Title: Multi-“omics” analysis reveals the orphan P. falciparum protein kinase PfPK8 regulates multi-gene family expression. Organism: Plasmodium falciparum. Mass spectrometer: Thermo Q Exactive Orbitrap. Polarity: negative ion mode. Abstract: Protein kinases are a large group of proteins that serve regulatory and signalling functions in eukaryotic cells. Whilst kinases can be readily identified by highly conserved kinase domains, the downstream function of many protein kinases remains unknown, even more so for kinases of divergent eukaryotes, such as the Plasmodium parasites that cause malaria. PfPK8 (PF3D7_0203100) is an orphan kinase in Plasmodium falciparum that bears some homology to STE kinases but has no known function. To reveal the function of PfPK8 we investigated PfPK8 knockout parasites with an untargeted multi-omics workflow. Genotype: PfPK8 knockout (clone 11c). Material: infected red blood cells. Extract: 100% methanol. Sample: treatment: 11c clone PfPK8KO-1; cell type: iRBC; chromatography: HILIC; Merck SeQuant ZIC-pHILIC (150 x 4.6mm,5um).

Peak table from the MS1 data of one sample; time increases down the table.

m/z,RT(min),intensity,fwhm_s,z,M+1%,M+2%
215.033,14.63,4.1e5,10,1,5,40
478.091,14.63,1.8e5,7,-,-,-
304.061,14.63,1.3e5,12,-,-,-
439.087,14.63,1.2e5,7,-,-,-
272.054,14.63,9.0e4,6,-,-,-
334.076,14.63,6.4e4,6,-,-,-
556.067,14.63,6.2e4,6,-,-,-
849.511,14.63,5.9e4,6,-,-,-
489.303,14.63,5.4e4,10,-,-,-
193.065,14.65,4.2e5,11,-,-,-
359.119,14.65,3.9e5,11,-,-,-
334.126,14.65,1.7e5,7,-,-,-
309.082,14.65,1.0e5,6,-,-,-
230.086,14.65,8.8e4,11,-,-,-
486.114,14.65,8.0e4,5,-,-,-
543.279,14.65,6.5e4,10,-,-,-
228.124,14.65,6.3e4,22,-,-,-
169.986,14.65,5.9e4,5,-,-,-
462.150,14.65,5.8e4,5,-,-,-
326.026,14.66,2.7e5,6,-,-,-
154.012,14.66,2.7e5,10,-,-,-
225.062,14.66,1.5e5,12,-,-,-
303.023,14.66,1.5e5,7,-,-,-
326.077,14.66,1.4e5,7,-,-,-
259.057,14.66,1.0e5,9,-,-,-
87.009,14.66,1.0e5,13,-,-,-
95.014,14.66,8.8e4,11,-,-,-
343.118,14.66,7.4e4,7,-,-,-
526.086,14.66,6.9e4,4,-,-,-
125.024,14.66,6.6e4,12,-,-,-
600.229,14.66,6.3e4,6,-,-,-
162.049,14.66,6.3e4,12,-,-,-
628.056,14.66,5.9e4,7,-,-,-
297.243,14.66,5.7e4,7,-,-,-
143.035,14.68,5.4e5,17,-,-,-
131.035,14.68,2.9e5,20,-,-,-
343.020,14.68,2.9e5,7,-,-,-
269.089,14.68,1.2e5,12,-,-,-
208.078,14.68,1.0e5,12,-,-,-
267.072,14.68,9.0e4,12,-,-,-
392.565,14.68,6.8e4,5,-,-,-
132.047,14.69,5.0e5,15,-,-,-
496.242,14.69,3.6e5,15,1,26,-
287.100,14.69,1.5e5,7,-,-,-
85.029,14.69,9.2e4,12,-,-,-
470.115,14.69,9.1e4,5,-,-,-
95.961,14.69,7.7e4,5,-,-,-
283.105,14.69,7.1e4,24,-,-,-
116.007,14.69,6.2e4,7,-,-,-
107.934,14.69,6.1e4,4,-,-,-
487.110,14.71,4.0e5,7,-,-,-
133.028,14.71,3.2e5,16,-,-,-
171.022,14.71,1.3e5,9,-,-,-
170.987,14.71,8.8e4,9,-,-,-
117.009,14.71,6.6e4,5,-,-,-
157.087,14.71,5.9e4,16,-,-,-
428.215,14.73,2.9e5,13,1,23,-
180.060,14.73,2.1e5,16,1,14,-
495.160,14.73,1.9e5,8,-,-,-
149.046,14.73,1.9e5,13,-,-,-
313.097,14.73,1.9e5,12,-,-,-
670.175,14.73,1.6e5,6,-,-,-
811.264,14.73,1.3e5,6,-,-,-
489.144,14.73,7.9e4,13,-,-,-
495.044,14.73,7.2e4,5,-,-,-
448.134,14.74,5.6e5,8,1,20,-
265.068,14.74,3.8e5,9,-,-,-
789.141,14.74,3.8e5,12,1,33,-
114.020,14.74,3.5e5,15,-,-,-
678.226,14.74,3.4e5,8,1,23,-
814.266,14.74,2.9e5,8,-,-,-
456.067,14.74,1.8e5,11,-,-,-
972.208,14.74,1.6e5,12,-,-,-
98.967,14.74,1.2e5,21,-,-,-
337.078,14.74,9.8e4,8,-,-,-
947.304,14.74,9.1e4,5,-,-,-
1177.397,14.74,7.9e4,4,-,-,-
165.041,14.74,7.4e4,9,-,-,-
994.332,14.74,7.2e4,6,-,-,-
229.012,14.76,3.8e5,13,-,-,-
354.073,14.76,3.5e5,13,-,-,-
212.075,14.76,2.3e5,625,-,-,-
861.292,14.76,2.1e5,8,-,-,-
997.332,14.76,1.1e5,7,-,-,-
853.245,14.76,7.6e4,5,-,-,-
1155.275,14.76,7.2e4,5,-,-,-
87.045,14.76,7.0e4,3,-,-,-
362.122,14.77,4.7e5,10,1,22,-
303.035,14.77,1.6e5,13,2,20,-
639.132,14.77,1.4e5,9,-,-,-
1044.358,14.77,9.6e4,6,-,-,-
250.145,14.77,6.0e4,9,-,-,-
244.080,14.79,3.8e5,10,-,-,-
154.028,14.79,2.8e5,10,-,-,-
242.080,14.79,2.5e5,8,-,-,-
96.976,14.79,2.2e5,4,-,-,-
117.028,14.79,1.8e5,8,-,-,-
96.960,14.79,1.6e5,4,-,-,-
725.251,14.79,1.5e5,7,-,-,-
822.200,14.79,9.7e4,8,-,-,-
908.318,14.79,8.0e4,5,-,-,-
302.101,14.79,7.0e4,6,-,-,-
545.189,14.80,2.9e5,9,-,-,-
728.254,14.80,2.4e5,8,1,46,-
226.049,14.80,2.1e5,11,-,-,-
254.080,14.80,1.7e5,12,-,-,-
244.018,14.80,1.6e5,9,-,-,-
99.009,14.80,1.5e5,8,-,-,-
185.112,14.80,1.5e5,95,-,-,-
281.249,14.80,1.4e5,84,-,-,-
105.936,14.80,1.1e5,7,-,-,-
911.322,14.80,1.1e5,4,-,-,-
498.163,14.80,8.4e4,5,-,-,-
815.270,14.80,7.4e4,7,-,-,-
299.073,14.82,3.7e5,14,-,-,-
280.022,14.82,2.7e5,12,-,-,-
411.130,14.82,1.6e5,7,-,-,-
864.296,14.82,1.5e5,9,-,-,-
96.979,14.82,1.0e5,14,-,-,-
1047.363,14.82,9.5e4,6,-,-,-
520.195,14.82,7.0e4,6,-,-,-
681.229,14.83,4.2e5,9,1,23,-
123.993,14.83,2.9e5,13,-,-,-
112.994,14.83,2.5e5,4,-,-,-
609.088,14.83,2.1e5,12,-,-,-
323.069,14.83,2.0e5,7,-,-,-
300.086,14.83,1.6e5,9,-,-,-
187.098,14.83,8.0e4,17,-,-,-
148.531,14.85,5.1e5,9,-,-,-
337.128,14.85,5.0e5,17,1,16,-
481.136,14.85,2.1e5,11,-,-,-
218.103,14.85,1.6e5,12,-,-,-
98.974,14.85,1.5e5,11,-,-,-
161.011,14.85,1.3e5,6,-,-,-
171.103,14.85,1.3e5,9,-,-,-
449.108,14.85,9.1e4,8,-,-,-
793.258,14.85,7.9e4,6,-,-,-
546.193,14.85,7.5e4,8,-,-,-
111.020,14.86,3.6e5,410,-,-,-
731.258,14.86,3.3e5,7,1,31,-
346.056,14.86,1.8e5,9,-,-,-
218.035,14.86,1.5e5,12,-,-,-
610.192,14.86,1.5e5,6,-,-,-
914.325,14.86,1.1e5,7,-,-,-
426.166,14.86,8.0e4,11,-,-,-
114.990,14.86,7.3e4,4,-,-,-
726.244,14.86,7.1e4,9,-,-,-
689.161,14.88,2.3e5,11,1,25,-
296.052,14.88,1.6e5,12,-,-,-
129.019,14.88,1.5e5,14,-,-,-
872.228,14.88,1.5e5,9,-,-,-
1097.389,14.88,7.3e4,5,-,-,-
155.060,14.88,6.9e4,28,-,-,-
152.018,14.88,6.9e4,17,-,-,-
96.977,14.89,2.7e5,5,-,-,-
96.964,14.89,2.5e5,10,-,-,-
112.979,14.89,1.8e5,19,-,-,-
241.218,14.89,1.3e5,35,-,-,-
278.100,14.89,7.4e4,5,-,-,-
691.260,14.89,7.3e4,8,-,-,-
191.020,14.89,7.1e4,18,-,-,-
1055.296,14.89,6.8e4,7,-,-,-
175.025,14.89,6.6e4,14,-,-,-
244.033,14.91,4.8e5,11,-,-,-
877.327,14.91,3.4e5,8,1,29,-
96.963,14.91,2.8e5,4,-,-,-
182.042,14.91,2.3e5,8,-,-,-
112.977,14.91,2.2e5,10,-,-,-
322.989,14.91,1.7e5,6,-,-,-
1060.396,14.91,1.0e5,6,1,34,-
874.326,14.91,9.2e4,9,-,-,-
154.049,14.91,8.6e4,6,-,-,-
199.109,14.91,7.3e4,8,-,-,-
91.022,14.91,6.9e4,5,-,-,-
325.125,14.92,4.7e5,9,1,8,-
237.124,14.92,1.0e5,14,-,-,-
303.049,14.92,1.0e5,11,-,-,-
121.041,14.92,9.5e4,22,-,-,-
792.156,14.92,7.4e4,16,-,-,-
703.263,14.92,6.2e4,8,-,-,-
351.109,14.94,1.2e5,10,-,-,-
300.049,14.94,1.0e5,13,-,-,-
1023.399,14.94,9.7e4,6,-,-,-
862.312,14.94,6.1e4,4,-,-,-
259.022,14.96,4.1e5,11,1,5,-
89.024,14.96,3.6e5,29,-,-,-
487.306,14.96,3.4e5,15,1,34,41
217.083,14.96,3.0e5,9,-,-,-
112.994,14.96,2.9e5,14,-,-,-
840.330,14.96,2.1e5,7,1,34,-
515.328,14.96,1.8e5,13,-,-,-
195.051,14.96,1.1e5,13,-,-,-
810.238,14.96,8.1e4,6,-,-,-
265.021,14.96,6.0e4,8,-,-,-
363.098,14.96,5.9e4,15,-,-,-
585.074,14.96,5.9e4,8,-,-,-
146.059,14.97,3.2e5,12,-,-,-
233.078,14.97,3.2e5,10,-,-,-
300.132,14.97,2.8e5,10,-,-,-
444.105,14.97,2.8e5,10,-,-,-
